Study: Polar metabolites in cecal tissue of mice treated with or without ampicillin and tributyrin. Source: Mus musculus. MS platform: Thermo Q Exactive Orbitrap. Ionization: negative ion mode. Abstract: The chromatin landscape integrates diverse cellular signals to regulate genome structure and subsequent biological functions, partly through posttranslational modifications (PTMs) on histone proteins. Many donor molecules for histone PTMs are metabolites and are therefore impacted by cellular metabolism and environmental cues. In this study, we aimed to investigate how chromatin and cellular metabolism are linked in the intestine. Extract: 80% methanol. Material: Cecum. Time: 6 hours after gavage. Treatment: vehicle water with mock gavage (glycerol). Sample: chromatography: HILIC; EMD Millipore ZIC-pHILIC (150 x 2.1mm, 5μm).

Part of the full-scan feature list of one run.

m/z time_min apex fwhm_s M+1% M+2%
665.502 2.10 1.3e5 11 - -
569.171 2.10 1.2e5 9 - -
645.474 2.10 1.2e5 9 - -
629.479 2.10 1.2e5 9 - -
809.580 2.10 1.1e5 9 - -
685.486 2.10 1.0e5 14 - -
445.369 2.10 7.9e4 9 - -
363.221 2.12 2.8e5 14 - -
79.956 2.12 2.5e5 12 - -
353.200 2.12 2.2e5 14 - -
96.958 2.12 2.0e5 12 - -
337.205 2.12 1.9e5 16 - -
251.132 2.12 1.4e5 12 - -
169.098 2.12 1.3e5 14 - -
242.176 2.12 1.3e5 12 - -
353.216 2.12 1.2e5 16 - -
65.031 2.12 1.0e5 9 - -
381.232 2.12 1.0e5 14 - -
336.327 2.12 9.9e4 7 - -
633.510 2.13 3.0e5 14 - -
439.273 2.13 2.9e5 11 - -
686.421 2.13 2.9e5 9 40 -
459.327 2.13 2.7e5 12 - -
511.347 2.13 2.6e5 7 - -
497.332 2.13 2.6e5 9 - -
735.981 2.13 2.4e5 9 - -
495.279 2.13 2.4e5 16 - -
497.294 2.13 2.4e5 16 - -
462.327 2.13 2.3e5 9 - -
508.319 2.13 2.1e5 18 - -
651.485 2.13 2.1e5 11 - -
679.481 2.13 1.9e5 12 - -
590.446 2.13 1.8e5 9 - -
523.364 2.13 1.8e5 14 - -
483.317 2.13 1.8e5 11 - -
474.363 2.13 1.7e5 11 - -
725.486 2.13 1.7e5 9 - -
459.370 2.13 1.6e5 7 - -
536.505 2.13 1.4e5 7 - -
632.495 2.13 1.4e5 14 - -
605.480 2.13 1.3e5 11 - -
859.303 2.13 9.3e4 7 - -
431.338 2.15 3.0e5 16 - -
321.211 2.15 2.8e5 12 - -
418.318 2.15 2.6e5 18 - -
323.169 2.15 2.4e5 9 - -
390.268 2.15 2.1e5 9 - -
378.284 2.15 2.1e5 14 - -
251.096 2.15 2.1e5 10 - -
240.059 2.15 1.9e5 12 - -
371.280 2.15 1.5e5 9 - -
367.358 2.15 1.4e5 9 - -
183.012 2.15 1.4e5 12 - -
691.490 2.15 2.1e5 9 - -
539.358 2.15 2.0e5 12 - -
506.353 2.15 2.0e5 7 - -
485.349 2.15 1.8e5 12 - -
668.394 2.15 1.8e5 5 - -
477.265 2.15 1.7e5 9 - -
549.289 2.15 1.6e5 7 - -
549.254 2.15 1.5e5 9 - -
187.098 2.18 2.6e5 14 - -
157.123 2.18 2.4e5 9 - -
255.106 2.18 2.4e5 9 - -
295.264 2.18 2.3e5 10 - -
413.197 2.18 1.8e5 12 - -
205.160 2.18 1.3e5 14 - -
233.155 2.18 1.2e5 16 - -
149.995 2.18 1.2e5 55 - -
71.014 2.18 1.0e5 10 - -
673.481 2.18 3.0e5 14 - -
784.550 2.18 2.9e5 12 - -
561.489 2.18 2.7e5 9 - -
736.989 2.18 2.6e5 10 - -
588.368 2.18 2.2e5 7 - -
587.347 2.18 2.2e5 7 - -
784.586 2.18 2.2e5 9 - -
551.305 2.18 1.9e5 12 - -
634.514 2.18 1.9e5 7 - -
475.328 2.18 1.9e5 5 - -
563.505 2.18 1.8e5 12 - -
627.557 2.18 1.7e5 9 - -
614.383 2.18 1.6e5 7 - -
541.375 2.18 1.3e5 12 - -
555.390 2.18 1.2e5 14 - -
603.390 2.18 1.2e5 7 - -
297.280 2.21 1.9e5 10 - -
244.101 2.21 1.9e5 10 - -
239.129 2.21 1.5e5 7 - -
211.134 2.21 1.4e5 9 - -
241.057 2.21 1.1e5 12 - -
87.009 2.21 9.3e4 19 - -
402.295 2.21 7.3e4 9 - -
718.482 2.21 2.9e5 7 - -
542.289 2.21 2.8e5 9 - -
653.537 2.21 2.7e5 9 - -
449.151 2.21 2.6e5 7 - -
544.341 2.21 2.5e5 7 - -
520.304 2.21 2.4e5 5 - -
735.479 2.21 2.2e5 10 - -
806.533 2.21 2.0e5 16 - -
628.469 2.21 1.9e5 9 - -
566.289 2.21 1.9e5 7 - -
533.458 2.21 1.5e5 12 - -
840.613 2.21 1.3e5 11 - -
223.028 2.24 2.9e5 27 - -
163.063 2.24 2.2e5 5 - -
99.020 2.24 2.2e5 16 - -
389.291 2.24 2.1e5 14 - -
343.228 2.24 2.0e5 9 - -
319.228 2.24 1.8e5 14 - -
299.223 2.24 1.6e5 16 - -
385.260 2.24 1.6e5 11 - -
369.265 2.24 1.3e5 11 - -
108.021 2.24 1.2e5 9 - -
431.184 2.24 1.2e5 12 - -
328.257 2.24 1.1e5 11 - -
123.902 2.24 1.1e5 11 - -
325.275 2.24 9.8e4 9 - -
269.132 2.24 7.7e4 7 - -
493.297 2.24 2.7e5 30 - -
712.528 2.24 2.6e5 11 - -
447.297 2.24 2.6e5 14 - -
669.436 2.24 2.5e5 11 49 -
784.623 2.24 2.2e5 7 - -
518.289 2.24 1.8e5 7 - -
734.478 2.24 1.8e5 12 - -
251.202 2.27 2.3e5 12 - -
313.238 2.27 2.1e5 18 - -
239.202 2.27 1.5e5 7 - -
321.244 2.27 1.3e5 9 - -
98.025 2.27 8.8e4 71 - -
389.255 2.27 7.4e4 7 - -
249.186 2.27 5.4e4 9 - -
780.518 2.27 2.7e5 14 - -
838.598 2.27 2.0e5 18 74 -
672.497 2.27 1.9e5 9 - -
688.492 2.27 1.5e5 14 - -
242.221 2.30 1.1e5 9 - -
235.170 2.30 8.8e4 9 - -
207.051 2.30 7.5e4 18 - -
696.497 2.30 1.9e5 7 - -
799.534 2.30 1.8e5 11 - -
813.586 2.30 1.2e5 7 - -
511.473 2.30 1.1e5 9 - -
674.484 2.30 1.1e5 9 - -
225.186 2.32 2.3e5 11 - -
269.139 2.32 1.9e5 11 - -
213.186 2.32 9.9e4 11 - -
339.254 2.32 9.1e4 14 - -
233.432 2.32 6.3e4 11 - -
874.556 2.33 1.9e5 20 - -
447.260 2.33 1.7e5 14 - -
670.482 2.33 1.6e5 7 - -
754.503 2.33 1.1e5 11 - -
758.535 2.33 1.1e5 11 - -
232.171 2.35 6.8e4 11 - -
267.197 2.35 6.5e4 20 - -
99.045 2.35 6.3e4 20 - -
241.039 2.35 6.2e4 7 - -
299.027 2.35 5.3e4 9 - -
509.289 2.36 2.9e5 16 - -
467.278 2.36 2.2e5 13 - -
511.305 2.36 1.7e5 14 39 -
807.584 2.36 1.3e5 16 - -
797.519 2.36 1.0e5 9 - -
445.244 2.36 8.2e4 18 - -
686.478 2.36 7.2e4 9 - -
464.292 2.36 5.5e4 20 - -
274.112 2.38 1.3e5 9 - -
257.176 2.38 9.8e4 13 - -
291.197 2.38 7.6e4 11 - -
211.046 2.38 6.6e4 9 - -
299.202 2.38 5.1e4 7 - -
221.155 2.38 4.6e4 11 - -
97.030 2.38 4.3e4 71 - -
179.071 2.38 3.2e4 9 - -
455.353 2.39 2.1e5 20 45 -
841.542 2.39 1.7e5 18 - -
817.543 2.39 1.5e5 20 - -
531.273 2.39 1.1e5 13 - -
809.591 2.39 4.5e4 7 - -
72.992 2.41 2.4e5 7 - -
61.009 2.41 1.2e5 13 - -
241.181 2.41 7.5e4 11 - -
250.075 2.41 6.0e4 9 - -
197.155 2.41 4.0e4 9 - -
155.071 2.41 3.9e4 20 - -
226.181 2.41 3.4e4 9 - -
239.165 2.41 3.0e4 7 - -
103.999 2.41 3.0e4 7 - -
575.432 2.42 1.3e5 18 - -
721.481 2.42 1.3e5 18 - -
669.455 2.42 8.2e4 14 - -
510.292 2.42 7.0e4 9 - -
785.590 2.42 6.8e4 9 - -
185.155 2.44 2.7e5 14 - -
272.231 2.44 9.4e4 14 - -
100.004 2.44 4.8e4 56 - -
113.061 2.44 3.3e4 18 - -
328.221 2.44 2.9e4 11 - -
869.560 2.45 1.9e5 9 - -
621.401 2.45 6.6e4 11 - -
759.539 2.45 5.6e4 7 - -
467.313 2.45 5.1e4 15 - -
447.311 2.45 4.2e4 14 - -
635.417 2.45 4.1e4 7 - -
195.139 2.47 8.6e4 11 - -
273.134 2.47 3.9e4 18 - -
732.563 2.48 2.5e5 25 - -
849.548 2.48 1.7e5 29 - -
309.207 2.50 2.1e5 25 23 -
72.992 2.50 1.7e5 7 - -
187.134 2.50 1.2e5 7 - -
249.150 2.50 6.9e4 13 - -
193.123 2.50 4.7e4 9 - -
871.583 2.51 1.7e5 20 - -
593.370 2.51 1.4e5 13 37 -
453.301 2.51 1.1e5 14 - -
869.520 2.51 1.0e5 13 58 -
592.866 2.51 8.4e4 11 61 -
553.284 2.51 7.7e4 13 - -
477.305 2.51 6.5e4 18 - -
843.504 2.51 5.9e4 15 - -
784.622 2.51 4.1e4 9 - -
93.009 2.53 8.2e4 5 - -
114.056 2.53 5.5e4 42 - -
140.047 2.53 4.2e4 20 - -
60.931 2.53 4.0e4 9 - -
166.082 2.53 3.6e4 36 - -
278.107 2.53 3.5e4 14 - -
227.165 2.53 3.3e4 11 - -
217.033 2.53 3.1e4 11 - -
117.020 2.53 2.8e4 15 - -
733.568 2.54 1.2e5 14 - -
449.276 2.54 1.1e5 16 31 -
724.500 2.54 6.6e4 9 - -
606.409 2.54 3.6e4 7 - -
260.096 2.56 1.5e5 11 15 -
237.150 2.56 3.6e4 9 - -
212.111 2.56 3.4e4 9 - -
845.517 2.57 1.0e5 16 78 -
853.644 2.57 6.4e4 18 - -
701.508 2.57 6.4e4 25 - -
253.145 2.60 1.7e5 11 13 -
114.936 2.60 7.2e4 9 - -
387.025 2.60 6.3e4 11 - -
249.032 2.60 5.4e4 9 - -
236.078 2.60 5.3e4 16 - -
184.080 2.60 4.3e4 9 - -
209.155 2.60 3.5e4 9 - -
842.592 2.60 1.7e5 25 56 -
783.502 2.60 7.9e4 13 - -
559.401 2.60 6.0e4 18 - -
851.527 2.60 4.2e4 15 - -
65.014 2.63 2.8e5 34 - -
65.998 2.63 2.6e5 31 - -
68.014 2.63 2.3e5 20 - -
173.118 2.63 2.2e5 11 - -
215.129 2.63 1.4e5 11 13 -
315.254 2.63 1.2e5 15 20 -
69.009 2.63 1.1e5 18 - -
136.052 2.63 9.7e4 7 - -
213.150 2.63 6.9e4 15 - -
169.123 2.63 5.6e4 13 - -
80.026 2.63 3.6e4 13 - -
248.096 2.63 2.8e4 7 - -
855.658 2.63 2.7e5 24 60 -
772.513 2.63 2.3e5 15 - -
819.501 2.63 2.0e5 13 71 -
723.490 2.63 1.3e5 13 - -
821.518 2.63 1.2e5 22 - -
694.430 2.63 8.3e4 20 - -
561.417 2.63 4.8e4 7 - -
240.994 2.66 3.6e4 11 - -
223.134 2.66 3.2e4 11 - -
314.242 2.66 3.2e4 25 - -
209.095 2.66 2.8e4 9 - -
469.296 2.66 1.1e5 24 - -
759.502 2.66 9.8e4 11 - -
873.671 2.66 9.5e4 16 56 -
476.278 2.66 8.2e4 15 - -
751.585 2.66 5.8e4 15 - -
849.512 2.66 4.6e4 13 - -
634.409 2.66 4.3e4 9 - -
819.593 2.66 3.5e4 7 - -
199.043 2.69 2.9e5 9 11 -
242.086 2.69 8.6e4 9 22 -
202.054 2.69 8.5e4 9 - -
243.197 2.69 8.2e4 11 - -
152.035 2.69 7.2e4 13 - -
135.045 2.69 6.8e4 13 - -
773.582 2.69 2.6e5 16 37 -
858.679 2.69 1.4e5 24 35 -
791.594 2.69 1.1e5 18 - -
871.656 2.69 9.5e4 20 56 -
801.613 2.69 8.1e4 16 - -
829.642 2.69 8.0e4 13 - -
850.523 2.69 6.7e4 15 - -
762.580 2.69 6.2e4 15 - -
875.684 2.69 5.1e4 13 - -
867.517 2.69 4.7e4 7 - -
505.354 2.69 4.2e4 16 - -
71.014 2.72 8.1e4 38 - -
258.080 2.72 4.5e4 9 - -
136.017 2.72 4.3e4 9 - -
307.191 2.72 2.8e4 15 - -
687.543 2.72 2.4e5 16 58 -
701.559 2.72 1.2e5 11 - -
441.322 2.72 4.7e4 11 - -
703.547 2.72 4.1e4 9 - -
867.597 2.72 3.0e4 7 - -
270.117 2.75 1.6e5 13 24 -
155.108 2.75 1.4e5 13 - -
144.992 2.75 9.7e4 9 - -
274.124 2.75 5.8e4 11 - -
288.091 2.75 3.6e4 9 - -
746.555 2.75 3.0e5 18 - -
857.675 2.75 2.4e5 24 - -
642.487 2.75 2.0e5 13 42 -
725.511 2.75 9.2e4 20 - -
761.582 2.75 8.0e4 13 - -
792.596 2.75 5.7e4 7 - -
637.433 2.75 5.5e4 15 - -
873.605 2.75 4.0e4 11 - -
118.041 2.78 3.0e5 9 - -
82.030 2.78 2.9e5 29 - -
147.068 2.78 2.7e5 7 - -
131.036 2.78 2.7e5 7 - -
134.036 2.78 2.7e5 24 - -
159.067 2.78 2.7e5 13 - -
171.067 2.78 2.5e5 13 - -
157.052 2.78 2.5e5 13 - -
136.052 2.78 2.5e5 9 - -
148.052 2.78 2.2e5 9 - -
123.056 2.78 2.2e5 27 - -
108.057 2.78 2.1e5 7 - -
105.046 2.78 2.1e5 9 - -
186.078 2.78 2.1e5 9 - -
150.067 2.78 2.0e5 9 - -
96.057 2.78 2.0e5 9 - -
107.025 2.78 1.9e5 9 - -
124.052 2.78 1.9e5 11 - -
134.072 2.78 1.9e5 7 - -
122.036 2.78 1.8e5 7 - -
138.067 2.78 1.8e5 9 - -
144.046 2.78 1.7e5 9 - -
163.063 2.78 1.6e5 9 - -
81.046 2.78 1.4e5 9 - -
144.057 2.78 1.4e5 7 - -
172.063 2.78 1.3e5 7 - -
116.026 2.78 1.2e5 7 - -
198.078 2.78 1.2e5 9 - -
108.020 2.78 1.1e5 9 - -
90.010 2.78 1.1e5 9 - -
175.063 2.78 1.1e5 9 - -
66.010 2.78 1.1e5 9 - -
146.072 2.78 1.0e5 9 - -
177.078 2.78 1.0e5 7 - -
161.083 2.78 1.0e5 13 - -
149.047 2.78 1.0e5 9 - -
93.010 2.78 9.9e4 13 - -
104.026 2.78 9.6e4 7 - -
200.094 2.78 8.9e4 9 - -
189.078 2.78 8.8e4 11 - -
162.067 2.78 8.5e4 7 - -
213.089 2.78 8.1e4 9 - -
121.041 2.78 8.0e4 7 - -
135.068 2.78 7.9e4 7 - -
162.079 2.78 7.9e4 7 - -
94.041 2.78 7.7e4 9 - -
174.078 2.78 7.2e4 7 - -
225.008 2.78 6.9e4 9 - -
67.030 2.78 6.6e4 9 - -
225.089 2.78 6.5e4 7 - -
84.029 2.78 6.3e4 29 - -
302.143 2.78 6.2e4 11 - -
135.031 2.78 6.2e4 9 - -
160.052 2.78 5.1e4 7 - -
119.025 2.78 5.0e4 7 - -
94.005 2.78 5.0e4 24 - -
100.041 2.78 4.9e4 13 - -
173.046 2.78 4.8e4 14 - -
146.036 2.78 4.5e4 20 - -
164.047 2.78 4.4e4 24 - -
123.020 2.78 4.4e4 24 - -
113.036 2.78 3.8e4 27 - -
138.031 2.78 3.6e4 20 - -
141.067 2.78 3.1e4 22 - -
93.046 2.78 3.0e4 7 - -
80.025 2.78 3.0e4 7 - -
94.030 2.78 2.9e4 15 - -
139.051 2.78 2.9e4 18 - -
719.535 2.78 2.3e5 13 - -
761.547 2.78 1.9e5 14 43 -
552.273 2.78 1.1e5 9 33 -
735.529 2.78 8.6e4 11 - -
648.425 2.78 5.6e4 20 - -
758.604 2.78 5.2e4 20 - -
614.455 2.78 5.1e4 9 - -
